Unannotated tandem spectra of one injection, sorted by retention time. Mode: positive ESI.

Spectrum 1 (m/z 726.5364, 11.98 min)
strong (>30%): 119.0989 685.5069 129.0667 686.5083 681.5412
medium (5-30%): 682.5402 527.9549 685.5543 226.9746 723.6187 547.4650 301.7594 247.2236 687.5342 133.0812 685.6046 94.0574 724.5533 554.4345 657.4743 152.0624 158.9754 417.2270 157.1157 252.9006 305.1261 322.0289 353.1352

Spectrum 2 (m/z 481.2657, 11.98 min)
strong (>30%): 441.3420 339.1454 478.5777 273.3254 242.9360 265.9845 478.3662 479.2958
medium (5-30%): 210.0662 479.5464 241.2873 243.0819 273.0096 352.1746 336.9533 411.1709 442.3437 335.3330 363.2496 442.4339 466.4349 240.2846 367.2590 374.2842 439.3328 478.4645 417.1922 446.8492

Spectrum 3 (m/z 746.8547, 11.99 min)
strong (>30%): 709.4526 710.4541
medium (5-30%): 711.4527 158.9811 694.4216
weak (<5%): 379.9494 653.3905 744.9292 273.9807 537.9029 430.9954 404.9571 362.9765 702.7424 279.2043 195.1241 537.2522 630.8828 487.2421 301.0165 411.2678 473.1651 477.3394 505.2547 743.7741 240.1828 495.3223 650.5465

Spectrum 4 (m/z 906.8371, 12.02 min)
strong (>30%): 226.9986 703.0120
medium (5-30%): 494.6707 362.9999 903.7567 431.0020 771.0187 904.7632 635.0115 158.9968 567.0043 773.0173 499.0121 538.3677 186.1585 159.0173 488.8982 251.1848 184.9275 379.3327 817.6357 228.0121 575.3870 206.7584 606.0178 301.2668 364.0165 790.2802

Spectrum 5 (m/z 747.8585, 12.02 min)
strong (>30%): 709.5319 710.5358
medium (5-30%): 711.5295 712.5369 226.9986 744.9820 745.5739 693.4893
weak (<5%): 653.4387 475.0392 696.5269 243.9968 158.9959 550.4337 271.0315 683.6009 711.7667 492.4521 540.9990 745.9936 252.9292 683.5583 711.2945 138.1747 541.9299 549.4675 567.0046 705.5656

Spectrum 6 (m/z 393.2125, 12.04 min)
strong (>30%): 158.9977 391.2270 216.1074 226.9918 259.1377 257.1357 391.2733 233.0206 238.8357 189.0135 285.1978 189.0874 325.1312 255.2145 144.1225 160.0033 208.9056
medium (5-30%): 216.9657 390.3849 338.2053 390.2539

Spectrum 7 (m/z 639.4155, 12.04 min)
strong (>30%): 569.4325 158.9960 266.0203 228.0189 567.4284 301.2441 499.3420 637.5482 283.2413 378.9929 199.1370 505.0339 134.1453 295.0057 497.3602 428.3781 639.4167 222.0173 227.9989 136.1470 477.4016 312.3619 471.3926 590.4600 620.8344 200.9106 284.3546 570.4448

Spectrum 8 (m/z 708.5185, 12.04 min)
strong (>30%): 495.3713 663.5964 551.4462 496.3749 664.5988 439.2943
medium (5-30%): 552.4437 607.5201 440.3021 666.6041 226.9983 608.5325 497.3778 384.2179 704.6029 639.5513 527.4288 553.4539 402.0236 705.9392 158.9971 705.6395 488.4422 495.0722 706.6412
weak (<5%): 437.9729 580.0297 646.0781

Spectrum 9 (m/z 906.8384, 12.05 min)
strong (>30%): 227.0001
medium (5-30%): 771.0159 903.7539 158.9986 494.6694 703.0107 635.0128 772.0142 470.0204 904.7596 266.0110 431.0067 567.0109 362.9984 227.9995 295.0039 364.0039 606.0329 266.0338 241.2258 839.0151 229.0028 872.9988 244.1499 266.0598 773.0203 243.1441 343.1026

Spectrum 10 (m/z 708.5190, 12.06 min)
strong (>30%): 495.3062 663.5076 551.3738 664.5135 496.3083
medium (5-30%): 552.3749 439.2369 607.4399 665.5074 383.1711 553.3769 226.9684 497.3051 608.4433 363.1895 440.2420
weak (<5%): 609.4597 666.4937 420.9186 363.2221 248.2339 401.9762 672.5622 570.3873 639.5239 301.2075 595.0343 129.9981

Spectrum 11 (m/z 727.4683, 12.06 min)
strong (>30%): 685.4932 686.4960
medium (5-30%): 687.4971
weak (<5%): 688.5021

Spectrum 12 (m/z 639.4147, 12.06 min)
strong (>30%): 265.9849 158.9794 569.3627 283.2845 301.1971 570.3792 401.9565 445.4952 497.3327 300.9884 432.9686 191.1951 252.1693 365.1114 637.5558 108.0988 129.1088 473.2599 226.9701 369.2725 498.3187 129.9991 613.4055 144.0175 207.1557 404.9510 438.1939 524.0189

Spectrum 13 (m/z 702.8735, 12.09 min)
strong (>30%): 663.6790 431.0560 495.4288 227.0249 551.5090 159.0165
medium (5-30%): 499.0586 567.0782 439.3445 266.0439 607.6123 685.6636 130.0336 432.0531 607.5793 569.0697 700.6246 363.0503 673.1313 699.6361 289.1880 700.8430 639.6088 228.0032 228.0303 295.0294 345.2818 393.3423

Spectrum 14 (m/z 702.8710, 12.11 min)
strong (>30%): 431.1285 227.0632 663.7825 495.5133 363.1045 551.6054 159.0421
medium (5-30%): 499.1527 567.1707 432.1346 439.4236 228.0663 699.7611 699.8023 214.2444 664.7770 569.5980 497.1822 607.6967 340.3443 367.3628 431.2367 200.0939 340.8586 383.3571 383.3219 604.7180 640.7200

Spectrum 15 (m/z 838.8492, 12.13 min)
strong (>30%): 173.1636 227.0632
medium (5-30%): 703.2152 431.1295 174.1648 567.1711 635.1885 159.0405 363.1082 295.0893 176.2274 568.1716 685.7830 421.1012 227.1702 571.7607 499.1509 158.2014 388.4326 365.1104 427.4449 104.9543 165.8707 179.2021 266.0920 360.4162
weak (<5%): 772.2454 134.0818

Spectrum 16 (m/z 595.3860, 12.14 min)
strong (>30%): 525.5459 227.0582 593.6511 363.1105 547.5433 108.8735 189.1765 555.7200 183.1869 266.0919 276.0237 506.4752 593.8173 295.0872 553.7255 159.0417 287.2961 389.1627 525.6865 347.3427 509.5578 245.2187 436.7102 494.7991 321.0100 558.8530 566.4321
medium (5-30%): 411.0991

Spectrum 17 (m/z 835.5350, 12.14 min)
strong (>30%): 173.1634 227.0623
medium (5-30%): 567.1697 174.1655 431.1227 703.2079 363.1057 635.2020 772.8620 171.1430 771.8541 635.1674 685.7658 772.9284
weak (<5%): 159.0365 175.2163 507.5600 174.1900 771.2369 130.0530 226.8073 121.1608 466.2021 311.2374 217.0272 175.1628 321.0172 329.1797

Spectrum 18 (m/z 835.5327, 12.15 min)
strong (>30%): 173.1632 227.0609
medium (5-30%): 703.2192 567.1694 174.1677 635.1973 363.1095 431.1310 499.1435 771.8670 201.0552 685.7718 374.7716
weak (<5%): 521.1553 771.2313 228.0746 384.1993 99.1350 159.0441 176.2098 468.5398 209.1434 369.1888 295.0813 431.1744 583.2820 135.1538 186.2147

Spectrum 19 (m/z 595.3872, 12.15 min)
strong (>30%): 525.5413 227.0657 363.1068 526.5480 431.1396 189.1795 479.1614 528.5439
medium (5-30%): 524.8660 550.0689 467.4415 159.0429 593.6617 376.3921 457.0833 130.0532 185.1649 463.5200 593.5439 294.3138 557.2031 159.1559 184.9780 593.8053 259.2594 266.0931 447.0937 365.4191

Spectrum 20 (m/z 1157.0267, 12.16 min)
strong (>30%): 494.8115 495.8125
medium (5-30%): 227.0646 496.8154 499.1483 431.1305 1154.3728 363.1107 686.7578 685.8398 568.1941 702.2399 509.7518 493.7684 1089.9764
weak (<5%): 492.6732 500.1446 1005.4014 851.6676 380.0858 296.0890 243.0416 490.6558 607.6929 407.1454 497.8257 847.4780 554.3589

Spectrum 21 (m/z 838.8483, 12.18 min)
strong (>30%): 227.0316 173.1393 363.0565 567.0948 431.0658 703.1212
medium (5-30%): 159.0214 635.1088 771.7649 772.7667 771.1331 499.0802 176.2015 215.2242 537.9594 161.1116 441.1469 666.6656 159.1743 291.3032 569.0902 248.0616 359.1328 177.1996 463.3557 704.1269 255.2267 298.0316

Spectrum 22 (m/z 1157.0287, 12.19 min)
strong (>30%): 494.7434 495.7478 227.0317
medium (5-30%): 159.0170 431.3428 697.1048 447.1082 635.1187 431.0659 404.1109 496.7550 1117.6436 788.1398 630.2017 739.8245 402.0753 719.4401 953.2120 1041.7516 563.6347 703.1389 363.0472 375.0171 453.3300 516.0839 641.6069 494.8321 743.1474

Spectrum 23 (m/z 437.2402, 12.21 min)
strong (>30%): 301.2092 231.1136 282.3419 208.8639 435.3822 397.1101 215.0740 265.9901 314.3733 434.1828 279.1901 353.1534 181.1392 264.9653 434.2948 371.2058 320.8965 435.3359 235.0824 179.0504 433.8096 231.0107 406.2653 226.9733 435.2747

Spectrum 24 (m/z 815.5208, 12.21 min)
strong (>30%): 226.9726 150.1434 151.1475 686.5388 648.0215 114.0272 498.9482 685.5200 485.7210 495.3223
medium (5-30%): 770.9179 658.5014 752.5243 158.9785 812.6925 130.0028 139.0936 265.9878 383.3605 243.0003 605.9623 751.7819 811.5042 494.6589 770.2586 95.0919 813.8873 150.1114

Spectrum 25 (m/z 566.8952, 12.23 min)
strong (>30%): 226.9498 362.9262 158.9622
medium (5-30%): 430.9133 363.9340 431.9186 565.3442 564.6234 298.3156 522.5596 523.5473 294.9371 530.5303 547.3404 563.6057 564.2059 271.2809 531.2903 148.9216 298.9223 95.9137 162.9939 508.5458 565.2490 295.9688 499.8979 532.3598 257.2592

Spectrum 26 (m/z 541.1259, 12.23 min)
strong (>30%): 541.1178
medium (5-30%): 502.4959 503.5018 538.5880 539.2760 539.3225 265.9609 226.9543 493.5594 537.6124 261.1751 539.5570 299.0689 434.2506 129.9898 151.0423 282.0512 366.2914 405.8511 480.5093 520.5410 521.1318 297.9856 342.0271 401.9419 435.4958 519.3251 538.2264

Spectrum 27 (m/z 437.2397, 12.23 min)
strong (>30%): 437.2377
medium (5-30%): 301.1860 305.1540 315.3554 177.1102 184.8858 310.1777 434.2849 149.0188 249.0607 369.7775 247.2140 371.8203 219.0850 252.8715 284.2970
weak (<5%): 301.1618 372.1752 374.2459 381.2242 331.1677 435.2301 320.8568

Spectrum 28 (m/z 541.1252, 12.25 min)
strong (>30%): 502.5493 503.5611 539.3824 226.9737 158.9816 538.6094 147.0769
medium (5-30%): 508.6030 502.5970 265.9897 538.6507 506.1588 458.9957 538.6647 283.0866 510.4047 134.0026 271.0090 345.1280 475.5717 135.0143 412.1808 493.3714 401.9685 271.1541 281.0714 538.3979 256.9755

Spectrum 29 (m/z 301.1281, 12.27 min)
strong (>30%): 299.2152 165.0295 231.1081 299.1503 286.2086 295.0889 217.1051 189.1888 233.0032 109.1207 283.2070 133.0978 235.1532 281.1732 135.0185 215.0629 177.1304 185.9081 258.3016 106.0835 184.9082 203.0941 231.0839 232.1017 235.1196 279.0611 299.2854
medium (5-30%): 299.1225

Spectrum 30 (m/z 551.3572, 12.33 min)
strong (>30%): 508.5900 509.5943 548.6246 481.3103
medium (5-30%): 464.5666 503.2915 492.5959 104.0452 226.9725 483.3094 534.6434 158.9809 549.6267 482.3044 331.1584 291.2588 283.3274 354.3671 414.9695 112.0654 549.3895 172.0848 240.2791 156.0879 184.1188 297.1136 510.6017 293.3277

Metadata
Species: Cyanobacteria
Mass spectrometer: maXis
Preparation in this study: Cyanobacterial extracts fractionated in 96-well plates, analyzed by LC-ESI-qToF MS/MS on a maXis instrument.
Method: LC-ESI-qToF MS/MS, maXis
Study: Cyanobacteria
